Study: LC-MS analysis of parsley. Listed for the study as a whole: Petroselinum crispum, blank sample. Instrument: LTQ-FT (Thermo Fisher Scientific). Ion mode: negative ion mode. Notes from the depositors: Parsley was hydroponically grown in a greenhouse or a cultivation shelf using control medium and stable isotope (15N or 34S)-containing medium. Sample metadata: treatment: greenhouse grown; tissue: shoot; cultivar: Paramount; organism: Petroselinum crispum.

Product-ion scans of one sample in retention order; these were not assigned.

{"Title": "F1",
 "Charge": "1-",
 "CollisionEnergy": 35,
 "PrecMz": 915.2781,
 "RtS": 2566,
 "mz": [401.3447, 487.1758, 507.4705, 564.8080, 618.4140, 632.4568, 687.5449, 699.3029, 721.3018, 739.1608, 739.7666, 753.5676, 794.3038, 855.0912, 859.4814, 871.1276, 897.5303],
 "y": [22, 11, 22, 43, 47, 22, 41, 16, 22, 100, 23, 24, 42, 28, 14, 46, 60]}

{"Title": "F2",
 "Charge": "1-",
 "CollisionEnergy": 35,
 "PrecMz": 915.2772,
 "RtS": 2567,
 "mz": [577.4573, 605.3423, 649.1467, 676.2203, 739.3109, 751.3051, 752.9247, 871.2248, 897.6754],
 "y": [30, 25, 16, 20, 100, 14, 37, 22, 14]}

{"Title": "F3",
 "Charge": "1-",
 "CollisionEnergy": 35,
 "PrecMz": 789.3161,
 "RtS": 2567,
 "mz": [325.0063, 507.3890, 565.4504, 613.3331, 627.1619, 631.3434, 651.4615, 668.9248, 699.3771, 701.4352, 717.1488, 728.5571, 771.3394],
 "y": [18, 33, 48, 59, 35, 34, 15, 8, 27, 13, 18, 11, 100]}

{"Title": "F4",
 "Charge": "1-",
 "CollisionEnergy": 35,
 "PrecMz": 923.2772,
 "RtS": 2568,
 "mz": [373.2074, 523.2368, 553.0328, 563.0206, 564.4188, 599.2253, 600.1993, 621.5244, 629.1931, 630.3201, 730.4742, 748.3214, 760.3099, 762.3525, 803.2305, 845.9836, 860.4584, 862.4918, 880.2584, 906.0181, 908.4603],
 "y": [12, 8, 16, 14, 24, 16, 10, 18, 23, 26, 11, 100, 11, 44, 10, 13, 15, 12, 52, 9, 11]}

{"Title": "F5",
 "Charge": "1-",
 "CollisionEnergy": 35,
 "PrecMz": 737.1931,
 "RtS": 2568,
 "mz": [269.0758, 278.0738, 278.8235, 280.2323, 291.0164, 297.1785, 309.2552, 313.0221, 324.1378, 327.2497, 339.2968, 363.3021, 399.2291, 425.2304, 477.0312, 487.4386, 559.1075, 561.2729, 574.3002, 575.3505, 615.2479, 616.5522, 617.4152, 629.3799, 645.3267, 676.1485, 693.6619, 719.3831],
 "y": [5, 4, 4, 5, 3, 4, 38, 4, 33, 71, 100, 11, 9, 4, 8, 7, 4, 16, 18, 9, 5, 14, 10, 3, 8, 9, 4, 36]}

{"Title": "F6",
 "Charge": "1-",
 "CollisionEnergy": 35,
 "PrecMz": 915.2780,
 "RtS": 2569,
 "mz": [586.3177, 588.7274, 739.5664, 759.1559, 826.2579, 829.0070, 850.5824, 871.6446],
 "y": [9, 31, 100, 14, 8, 15, 9, 6]}

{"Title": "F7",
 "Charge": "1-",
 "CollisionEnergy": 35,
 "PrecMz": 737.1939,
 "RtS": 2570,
 "mz": [261.3055, 307.1752, 309.2417, 311.2774, 323.7629, 327.2978, 339.1409, 379.0854, 487.1678, 532.2413, 541.2448, 561.3015, 574.0744, 575.5934, 601.4544, 631.4754, 645.6155, 646.2722, 649.4387, 663.4399, 675.4601, 677.5659, 687.4899, 695.1674, 700.3516, 701.2234, 718.3189, 719.4572],
 "y": [9, 9, 20, 6, 8, 37, 100, 9, 5, 9, 3, 13, 21, 8, 3, 4, 8, 7, 4, 6, 7, 19, 4, 32, 7, 7, 14, 36]}

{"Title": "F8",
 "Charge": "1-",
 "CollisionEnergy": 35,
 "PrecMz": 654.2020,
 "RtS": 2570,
 "mz": [275.0505, 353.3354, 381.1299, 392.3661, 415.0869, 448.3418, 472.1260, 476.7693, 478.2831, 491.2224, 492.1299, 493.5098, 504.1505, 528.3621, 568.1639, 569.3663, 574.4388, 575.1191, 590.1339, 592.4895, 610.0156, 612.2714, 622.3033, 624.2230, 626.3528, 635.4033, 636.3339, 637.5327],
 "y": [6, 7, 17, 17, 13, 5, 11, 7, 71, 7, 17, 7, 10, 13, 21, 17, 28, 12, 12, 5, 5, 9, 100, 8, 39, 21, 38, 10]}

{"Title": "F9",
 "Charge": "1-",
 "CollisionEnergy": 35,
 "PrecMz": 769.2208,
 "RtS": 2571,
 "mz": [343.3409, 352.2915, 402.3648, 421.2875, 486.3000, 545.1185, 551.6811, 564.5191, 565.5743, 579.1715, 593.5730, 607.3704, 667.4856, 689.3148, 709.1190, 725.5274, 752.1019],
 "y": [14, 31, 10, 13, 10, 18, 12, 32, 30, 38, 37, 24, 14, 34, 100, 11, 21]}

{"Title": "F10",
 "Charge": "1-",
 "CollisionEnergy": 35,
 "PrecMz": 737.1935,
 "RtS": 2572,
 "mz": [279.2513, 296.9917, 308.9868, 324.0145, 327.3135, 339.2367, 356.3453, 379.1258, 453.2220, 465.1875, 489.1791, 539.4965, 561.3060, 573.2443, 574.2873, 575.1380, 601.2996, 615.9330, 616.9711, 621.2401, 631.4471, 645.3676, 663.3934, 689.2005, 692.9369, 695.4751, 705.6432, 719.4642],
 "y": [11, 32, 16, 14, 17, 34, 6, 16, 7, 6, 8, 6, 34, 15, 100, 26, 30, 10, 10, 7, 5, 80, 8, 6, 16, 8, 6, 29]}

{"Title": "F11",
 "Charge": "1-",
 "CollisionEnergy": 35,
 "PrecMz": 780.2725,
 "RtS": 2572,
 "mz": [301.1328, 315.1466, 399.1659, 463.1444, 604.4930, 609.7724, 616.1392, 618.3150, 651.5822, 665.2266, 690.5936, 700.4730, 718.4113, 719.4384, 720.2599, 744.0195, 750.3608, 762.2867],
 "y": [13, 9, 42, 6, 10, 9, 9, 21, 26, 7, 10, 7, 51, 20, 19, 10, 9, 100]}

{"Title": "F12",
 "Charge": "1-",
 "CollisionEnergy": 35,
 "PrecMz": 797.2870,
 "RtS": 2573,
 "mz": [237.1961, 267.9943, 269.0964, 292.9601, 310.9297, 367.2505, 415.0138, 433.2681, 463.3345, 465.1237, 513.2120, 531.2085, 545.4290, 563.5845, 575.2947, 599.6758, 610.3934, 617.6160, 621.4011, 635.3124, 664.2418, 701.7577, 707.4549, 735.5406, 753.5726, 759.1982, 761.2504, 779.3122],
 "y": [18, 65, 74, 23, 55, 36, 9, 11, 19, 43, 16, 12, 29, 22, 51, 12, 11, 19, 79, 100, 9, 24, 23, 13, 62, 24, 43, 100]}

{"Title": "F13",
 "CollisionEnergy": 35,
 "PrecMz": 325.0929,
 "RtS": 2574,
 "mz": [100.9843, 112.8776, 119.0755, 125.1260, 142.9466, 158.9149, 160.9995, 162.9491],
 "y": [12, 8, 56, 2, 3, 6, 47, 100]}

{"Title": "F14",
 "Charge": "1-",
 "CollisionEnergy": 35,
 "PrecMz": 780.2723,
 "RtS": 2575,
 "mz": [252.2487, 280.1361, 399.3530, 429.3433, 526.0215, 580.3694, 581.3027, 584.0187, 602.0676, 603.1354, 618.2150, 648.4788, 650.4451, 690.4888, 700.2371, 720.0381, 762.5119],
 "y": [10, 40, 25, 21, 16, 15, 13, 8, 12, 29, 82, 14, 14, 21, 10, 22, 100]}

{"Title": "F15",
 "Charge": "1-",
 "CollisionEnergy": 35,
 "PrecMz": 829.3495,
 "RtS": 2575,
 "mz": [265.2014, 298.1218, 299.1505, 301.1379, 325.0236, 473.3824, 503.3610, 602.0717, 603.1003, 605.3284, 631.6440, 635.4498, 649.2861, 653.3542, 665.1916, 667.2369, 691.3852, 708.4384, 721.3665, 739.4484, 756.2300, 767.4003, 769.3806, 785.2786, 793.4811, 809.1420, 810.2635, 811.4323],
 "y": [6, 5, 14, 13, 54, 71, 11, 5, 10, 9, 5, 11, 100, 65, 9, 16, 9, 7, 6, 9, 7, 9, 13, 15, 9, 7, 22, 66]}

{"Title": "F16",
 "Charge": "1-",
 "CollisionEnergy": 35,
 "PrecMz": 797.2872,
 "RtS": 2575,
 "mz": [241.1766, 268.0560, 268.9708, 283.0438, 311.1603, 341.1631, 376.0173, 431.2486, 527.1426, 547.6516, 555.4407, 575.3381, 585.5259, 593.0305, 620.8664, 621.4767, 633.1540, 635.2661, 663.8033, 692.3647, 711.1498, 717.2786, 719.4028, 735.1854, 737.2217, 753.4255, 761.6047, 779.4716],
 "y": [14, 40, 13, 26, 30, 16, 11, 48, 11, 9, 24, 34, 11, 61, 28, 100, 13, 40, 27, 21, 11, 12, 11, 13, 29, 22, 28, 67]}

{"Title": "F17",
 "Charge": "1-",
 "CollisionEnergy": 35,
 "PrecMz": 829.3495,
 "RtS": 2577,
 "mz": [297.9153, 299.3416, 300.1811, 301.1364, 312.1497, 325.1648, 341.1880, 473.4604, 491.3549, 503.2368, 518.1990, 539.3646, 623.2106, 637.2866, 648.8241, 649.4736, 653.2706, 667.3019, 683.3510, 709.2173, 748.3397, 769.5828, 785.2047, 787.1984, 807.3591, 809.6299, 810.4666, 811.4649],
 "y": [17, 16, 49, 13, 9, 100, 9, 59, 10, 15, 11, 9, 11, 7, 11, 60, 53, 16, 12, 11, 10, 9, 49, 9, 23, 10, 14, 52]}

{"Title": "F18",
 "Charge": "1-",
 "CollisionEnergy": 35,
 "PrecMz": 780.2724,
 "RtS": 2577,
 "mz": [275.3253, 399.2154, 416.9552, 418.2720, 454.7447, 495.9353, 563.0125, 564.4719, 580.6961, 581.5213, 599.4067, 600.4106, 604.5656, 617.4975, 618.4560, 658.8039, 660.4398, 678.5277, 688.1551, 690.4454, 718.1213, 737.3562, 750.2825, 762.2676],
 "y": [21, 35, 21, 28, 23, 18, 43, 31, 37, 27, 19, 39, 14, 65, 26, 87, 31, 16, 37, 16, 22, 57, 13, 100]}

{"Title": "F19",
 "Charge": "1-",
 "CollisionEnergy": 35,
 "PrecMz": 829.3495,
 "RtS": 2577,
 "mz": [284.3084, 297.9465, 301.0458, 366.0046, 460.5288, 474.3894, 538.3242, 590.0977, 603.0187, 632.4354, 634.1216, 640.4763, 646.1867, 650.3865, 654.4256, 676.2715, 680.4737, 696.5849, 728.4348, 752.8110, 755.3008, 770.5115, 786.2651, 794.4029, 800.3468, 810.4106, 811.6117, 812.3762],
 "y": [15, 13, 14, 13, 39, 18, 12, 12, 11, 16, 54, 21, 11, 91, 33, 12, 13, 12, 13, 12, 12, 13, 56, 20, 14, 30, 24, 100]}

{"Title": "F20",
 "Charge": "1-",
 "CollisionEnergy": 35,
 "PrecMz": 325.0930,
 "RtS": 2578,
 "mz": [100.9938, 112.9785, 118.9558, 142.9785, 159.0324, 161.0118, 163.0860],
 "y": [11, 9, 50, 3, 7, 39, 100]}

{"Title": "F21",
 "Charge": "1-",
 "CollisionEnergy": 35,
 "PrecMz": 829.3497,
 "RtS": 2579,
 "mz": [240.2981, 255.1290, 283.9366, 285.1263, 298.1938, 299.1858, 300.1141, 301.0876, 314.1731, 325.1571, 341.0988, 342.1386, 473.2416, 491.5140, 503.3258, 604.9886, 606.2510, 607.2856, 635.3104, 649.4683, 652.6797, 653.3876, 667.3154, 784.5189, 785.3572, 809.6799, 811.1910, 811.8226],
 "y": [5, 5, 12, 14, 20, 46, 44, 13, 7, 100, 7, 6, 11, 7, 7, 6, 7, 8, 7, 44, 6, 36, 15, 6, 22, 6, 36, 6]}

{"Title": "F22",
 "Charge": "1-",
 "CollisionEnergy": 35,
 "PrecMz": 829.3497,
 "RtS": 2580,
 "mz": [242.2606, 298.2415, 299.0471, 300.0760, 301.1069, 302.2134, 325.8019, 326.9514, 425.7109, 474.5130, 482.4745, 488.5228, 576.2379, 607.3176, 636.3578, 644.5070, 648.5488, 649.4810, 650.6262, 653.4387, 654.6262, 668.5024, 722.0803, 734.1434, 740.2188, 744.1849, 786.0273, 812.3682],
 "y": [20, 11, 42, 17, 27, 15, 15, 20, 11, 14, 13, 11, 11, 17, 20, 16, 21, 13, 43, 13, 71, 20, 12, 12, 18, 32, 71, 100]}

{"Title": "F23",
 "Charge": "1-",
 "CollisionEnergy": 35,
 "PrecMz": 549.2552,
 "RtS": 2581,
 "mz": [310.9800, 503.2081],
 "y": [2, 100]}

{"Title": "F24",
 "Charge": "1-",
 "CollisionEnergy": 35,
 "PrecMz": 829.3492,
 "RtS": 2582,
 "mz": [285.1376, 299.0994, 300.1620, 300.8847, 314.3183, 315.2870, 343.1357, 354.0507, 381.2609, 474.2247, 492.6787, 503.0129, 555.4203, 607.1757, 608.3505, 623.2219, 649.4602, 650.3602, 653.5370, 654.3594, 668.1578, 684.4845, 714.4255, 740.2344, 770.3749, 785.4648, 800.1535, 812.3631],
 "y": [34, 55, 40, 9, 16, 10, 10, 19, 32, 15, 10, 9, 13, 11, 17, 17, 17, 28, 34, 69, 47, 13, 20, 11, 36, 23, 14, 100]}

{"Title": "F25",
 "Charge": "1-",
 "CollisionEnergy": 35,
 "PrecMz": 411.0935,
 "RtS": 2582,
 "mz": [160.9674, 257.3074, 295.1319, 367.0488, 381.2855],
 "y": [3, 2, 3, 100, 2]}

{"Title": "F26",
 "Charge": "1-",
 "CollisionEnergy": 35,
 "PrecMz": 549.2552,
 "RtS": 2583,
 "mz": [311.1284, 503.1451],
 "y": [2, 100]}

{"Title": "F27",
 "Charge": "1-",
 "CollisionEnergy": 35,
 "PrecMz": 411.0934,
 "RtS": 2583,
 "mz": [189.1268, 206.8931, 209.9617, 244.9052, 271.3135, 295.1780, 303.0953, 307.2242, 350.9934, 367.1407, 368.1964, 392.1832],
 "y": [6, 13, 7, 5, 7, 9, 16, 14, 25, 100, 20, 6]}

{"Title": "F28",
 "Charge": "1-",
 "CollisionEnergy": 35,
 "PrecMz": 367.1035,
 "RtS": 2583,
 "mz": [116.9784, 118.9795, 163.1009, 191.1081, 203.0184],
 "y": [2, 100, 10, 9, 3]}

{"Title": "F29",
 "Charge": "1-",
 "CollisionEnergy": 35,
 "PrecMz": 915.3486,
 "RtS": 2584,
 "mz": [326.9347, 451.2234, 481.1863, 577.2786, 605.2463, 673.5478, 703.4056, 705.5864, 721.3698, 739.3061, 750.3271, 753.3163, 793.5983, 814.5161, 826.5897, 849.5736, 853.4183, 860.9453, 871.3421, 879.0345, 897.3666],
 "y": [3, 8, 6, 11, 2, 3, 3, 2, 3, 100, 3, 4, 3, 2, 9, 8, 4, 6, 17, 5, 20]}

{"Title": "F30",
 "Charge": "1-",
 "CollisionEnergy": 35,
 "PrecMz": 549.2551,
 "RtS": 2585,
 "mz": [311.0565, 503.1848],
 "y": [3, 100]}

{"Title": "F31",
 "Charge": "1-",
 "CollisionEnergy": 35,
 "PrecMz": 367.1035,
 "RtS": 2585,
 "mz": [117.1241, 118.9369, 163.0396, 191.0183],
 "y": [2, 100, 7, 7]}

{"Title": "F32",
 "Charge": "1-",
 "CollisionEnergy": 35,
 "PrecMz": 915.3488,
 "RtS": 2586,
 "mz": [447.1939, 502.9366, 523.0405, 545.4405, 580.1280, 587.0777, 609.2233, 637.5773, 665.2841, 675.5500, 706.1130, 708.5229, 713.4233, 735.0451, 739.3284, 782.1270, 800.3065, 805.4655, 828.2416, 853.7902, 861.4213, 867.2240, 870.9464, 871.6547, 879.2381, 880.8052, 885.3394, 897.4712],
 "y": [2, 5, 4, 3, 2, 3, 3, 4, 3, 3, 5, 3, 7, 4, 100, 4, 4, 11, 2, 6, 3, 6, 11, 5, 14, 5, 2, 16]}

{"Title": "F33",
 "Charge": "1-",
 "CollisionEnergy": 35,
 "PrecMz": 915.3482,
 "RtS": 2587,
 "mz": [419.1743, 481.5094, 487.3244, 546.0314, 563.0547, 717.3347, 738.3448, 739.4171, 749.0182, 753.3467, 764.2015, 768.7615, 807.4813, 828.3128, 829.4845, 836.0751, 861.2706, 867.4722, 879.3263, 897.2521],
 "y": [4, 8, 2, 3, 7, 3, 2, 100, 2, 7, 14, 13, 9, 12, 8, 3, 5, 5, 6, 34]}

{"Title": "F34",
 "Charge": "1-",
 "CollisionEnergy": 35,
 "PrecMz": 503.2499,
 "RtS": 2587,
 "mz": [148.9574, 160.9788, 191.0578, 205.1471, 220.8327, 250.3102, 251.0904, 280.8592, 283.0227, 293.1873, 297.6911, 299.2585, 301.1227, 311.0358, 323.1559, 371.1593, 389.3479, 399.1409, 415.1937, 443.2278, 460.2253, 461.2105, 465.4040, 467.4778, 473.0469, 485.0424, 487.9391, 489.4461],
 "y": [100, 18, 72, 10, 56, 12, 28, 12, 11, 47, 14, 21, 62, 84, 19, 15, 10, 14, 21, 37, 11, 23, 16, 13, 12, 76, 34, 10]}

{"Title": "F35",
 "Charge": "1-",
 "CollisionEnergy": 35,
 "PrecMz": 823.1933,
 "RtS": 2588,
 "mz": [367.0221, 400.3167, 406.9860, 410.8998, 418.6694, 614.4499, 630.2476, 631.4312, 633.3600, 642.9886, 647.2991, 660.0145, 661.1481, 687.1833, 689.4532, 705.1104, 725.3104, 761.3234, 762.9300, 778.5706, 779.4570, 786.4504, 787.0766, 791.3028, 792.7164, 799.9677, 804.1860, 805.1614],
 "y": [96, 10, 9, 89, 16, 14, 33, 13, 9, 18, 12, 12, 11, 13, 11, 13, 100, 10, 13, 55, 39, 14, 10, 9, 12, 8, 18, 34]}

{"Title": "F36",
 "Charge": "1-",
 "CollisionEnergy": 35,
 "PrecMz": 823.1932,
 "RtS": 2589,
 "mz": [367.0977, 399.2886, 410.8763, 417.2773, 462.1800, 484.3129, 629.3575, 630.2261, 633.4820, 642.7650, 643.5841, 647.3011, 663.2229, 664.5695, 678.9025, 701.4488, 723.3563, 725.2840, 734.6645, 737.3467, 747.0976, 761.0338, 778.6780, 779.4789, 787.4992, 791.1354, 804.3417, 805.3218],
 "y": [71, 11, 66, 6, 7, 5, 6, 24, 8, 6, 14, 13, 6, 7, 7, 10, 6, 100, 14, 18, 6, 8, 33, 20, 14, 10, 36, 28]}

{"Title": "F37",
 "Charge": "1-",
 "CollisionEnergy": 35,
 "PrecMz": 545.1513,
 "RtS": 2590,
 "mz": [175.0208, 176.9593, 193.0101, 216.9409, 235.0795, 241.1202, 269.1666, 275.2396, 335.1845, 337.1697, 355.1771, 373.1816, 383.3019, 391.1899, 399.0755, 401.2134, 417.2095, 425.1381, 427.1811, 483.0140, 485.1741, 497.1652, 500.1733, 501.2451, 503.2595, 509.2816, 526.4710, 527.2628],
 "y": [18, 6, 75, 14, 23, 5, 13, 8, 17, 72, 18, 17, 5, 5, 45, 5, 66, 10, 16, 16, 100, 7, 23, 39, 66, 8, 11, 57]}

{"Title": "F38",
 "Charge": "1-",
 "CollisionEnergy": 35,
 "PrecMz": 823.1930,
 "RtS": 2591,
 "mz": [344.9072, 367.1224, 410.8421, 417.0513, 473.3652, 489.0816, 499.1717, 545.1921, 573.2278, 627.3469, 629.3391, 630.3651, 631.2487, 639.3768, 643.2838, 647.4007, 657.5161, 661.2967, 701.2251, 725.2913, 743.4484, 778.4420, 779.2599, 787.3804, 791.2711, 803.5045, 804.3316, 805.2820],
 "y": [6, 63, 75, 10, 6, 6, 6, 8, 7, 7, 14, 10, 7, 5, 5, 8, 6, 5, 8, 100, 7, 25, 61, 15, 25, 7, 15, 26]}

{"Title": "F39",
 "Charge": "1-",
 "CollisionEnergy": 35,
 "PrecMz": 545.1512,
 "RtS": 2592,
 "mz": [175.0468, 193.1195, 207.0117, 235.1079, 236.1220, 269.0720, 335.1177, 337.1404, 355.0627, 373.0360, 383.1571, 398.4620, 399.2433, 417.2895, 425.1005, 427.2892, 465.5038, 483.0823, 485.2307, 497.1847, 499.0848, 500.1500, 501.1895, 503.2009, 509.3391, 514.3495, 526.1287, 527.1968],
 "y": [27, 75, 10, 58, 21, 11, 15, 71, 13, 9, 11, 10, 31, 46, 8, 19, 10, 13, 100, 9, 13, 20, 72, 24, 8, 11, 12, 98]}

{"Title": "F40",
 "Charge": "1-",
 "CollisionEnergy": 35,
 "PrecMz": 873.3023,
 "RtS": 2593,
 "mz": [289.1373, 429.1163, 515.4161, 535.3947, 547.2614, 579.2178, 598.9798, 667.1446, 669.4764, 692.4614, 693.5460, 697.5324, 710.5096, 711.5178, 727.2455, 734.6349, 751.3715, 784.3790, 787.3702, 813.0435, 813.7751, 828.8030, 829.4767, 840.2228, 841.1285, 842.0241, 854.1291, 855.3486],
 "y": [14, 11, 10, 21, 29, 18, 10, 23, 11, 31, 13, 14, 24, 94, 11, 18, 16, 14, 12, 37, 12, 58, 59, 9, 13, 10, 29, 100]}

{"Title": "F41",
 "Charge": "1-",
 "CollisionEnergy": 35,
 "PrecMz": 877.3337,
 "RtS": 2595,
 "mz": [353.3342, 445.4169, 465.2026, 477.3516, 515.0070, 536.6010, 563.1279, 577.1724, 620.5593, 629.1938, 629.8090, 701.1288, 714.9333, 745.4407, 746.0909, 747.1417, 759.2634, 788.9890, 791.0740, 796.8769, 802.0429, 814.5472, 817.1941, 832.9382, 835.7652, 841.3016, 858.3773, 859.4777],
 "y": [10, 6, 15, 6, 6, 7, 6, 8, 6, 10, 7, 11, 14, 14, 6, 47, 11, 100, 32, 6, 8, 10, 8, 93, 10, 6, 20, 66]}

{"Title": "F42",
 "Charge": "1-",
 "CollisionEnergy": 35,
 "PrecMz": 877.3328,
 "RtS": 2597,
 "mz": [342.2390, 367.2676, 411.2723, 465.0976, 521.4066, 537.1167, 538.9912, 567.5351, 585.1193, 593.1214, 606.5047, 683.5538, 684.5961, 697.2070, 701.4945, 713.1343, 715.2711, 747.1141, 753.2237, 789.0893, 791.1207, 817.1985, 833.0800, 841.2568, 845.1250, 854.8911, 858.9805, 859.5964],
 "y": [8, 11, 11, 13, 10, 10, 12, 9, 9, 8, 7, 12, 8, 10, 16, 10, 11, 57, 10, 100, 21, 11, 65, 25, 8, 7, 40, 39]}

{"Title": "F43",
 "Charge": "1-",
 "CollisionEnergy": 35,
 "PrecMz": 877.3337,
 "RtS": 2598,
 "mz": [291.2327, 365.1119, 371.2188, 410.7357, 431.2299, 465.0881, 520.9227, 529.2302, 585.1626, 690.1522, 697.6409, 699.4991, 701.2186, 705.0689, 715.3295, 747.2751, 757.3848, 769.0664, 774.2574, 775.4849, 789.0625, 791.1083, 816.6923, 832.8080, 833.4321, 841.2064, 859.0705, 859.8058],
 "y": [5, 5, 9, 9, 11, 20, 6, 10, 7, 13, 8, 6, 16, 6, 11, 33, 5, 11, 6, 6, 55, 11, 5, 24, 28, 8, 100, 9]}

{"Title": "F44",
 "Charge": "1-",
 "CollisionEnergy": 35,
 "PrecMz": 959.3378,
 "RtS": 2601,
 "mz": [399.1339, 469.5064, 515.3560, 569.3495, 573.1238, 617.0289, 669.2023, 701.3863, 723.4659, 753.4691, 759.1297, 761.6205, 770.1512, 779.3525, 817.1332, 851.4265, 897.2608, 899.2822, 915.2779, 923.1977, 929.3895, 941.4562],
 "y": [10, 54, 7, 6, 13, 8, 17, 9, 8, 12, 13, 13, 30, 40, 18, 16, 12, 37, 100, 13, 9, 69]}

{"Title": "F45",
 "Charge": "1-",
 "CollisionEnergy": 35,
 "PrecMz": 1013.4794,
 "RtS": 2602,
 "mz": [489.2477, 592.1987, 599.4751, 640.0262, 708.4578, 796.9177, 819.3030, 837.6666, 844.3173, 851.5973, 923.1517, 927.4818, 969.1796, 995.4620],
 "y": [7, 9, 8, 8, 13, 14, 15, 100, 17, 20, 13, 6, 57, 34]}

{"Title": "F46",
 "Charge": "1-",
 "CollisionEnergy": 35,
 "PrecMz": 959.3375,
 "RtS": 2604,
 "mz": [435.9774, 467.4166, 560.3060, 591.2941, 607.5235, 633.1995, 673.1522, 710.9838, 743.3935, 747.7326, 763.2123, 783.0960, 833.6990, 838.7490, 841.5651, 911.5137, 914.9288, 941.6533],
 "y": [60, 100, 50, 31, 19, 54, 33, 26, 21, 26, 59, 43, 33, 70, 99, 50, 69, 75]}

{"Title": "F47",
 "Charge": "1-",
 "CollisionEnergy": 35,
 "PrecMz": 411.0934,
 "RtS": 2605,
 "mz": [162.9922, 207.0767, 230.2631, 241.1260, 249.1245, 265.1857, 285.9598, 305.2084, 341.1893, 352.2826, 367.1361, 367.8793, 393.1399],
 "y": [3, 21, 4, 3, 5, 2, 4, 4, 5, 6, 100, 3, 11]}

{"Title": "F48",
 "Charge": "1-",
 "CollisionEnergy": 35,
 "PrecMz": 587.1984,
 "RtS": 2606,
 "mz": [173.1129, 413.2037, 417.1882, 431.1345, 449.2430, 569.3180],
 "y": [12, 51, 3, 100, 19, 4]}

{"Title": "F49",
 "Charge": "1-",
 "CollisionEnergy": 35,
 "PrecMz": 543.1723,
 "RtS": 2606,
 "mz": [175.9624, 191.1292, 217.0774, 235.0388, 379.0729, 397.1392, 499.2220],
 "y": [4, 12, 4, 100, 14, 11, 5]}

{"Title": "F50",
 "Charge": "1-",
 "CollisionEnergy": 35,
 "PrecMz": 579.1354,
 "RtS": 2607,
 "mz": [284.2643, 285.0298, 309.1705, 327.1915, 357.1320, 429.1788, 447.1293, 459.1041, 561.2747],
 "y": [15, 100, 3, 9, 4, 3, 94, 4, 3]}

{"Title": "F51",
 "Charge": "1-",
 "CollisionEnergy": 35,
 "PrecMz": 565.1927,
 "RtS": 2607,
 "mz": [270.1235, 327.1749, 339.1775, 356.7471, 403.1196, 505.2137, 518.8250, 546.7205, 547.4081],
 "y": [3, 58, 100, 14, 3, 2, 5, 2, 8]}
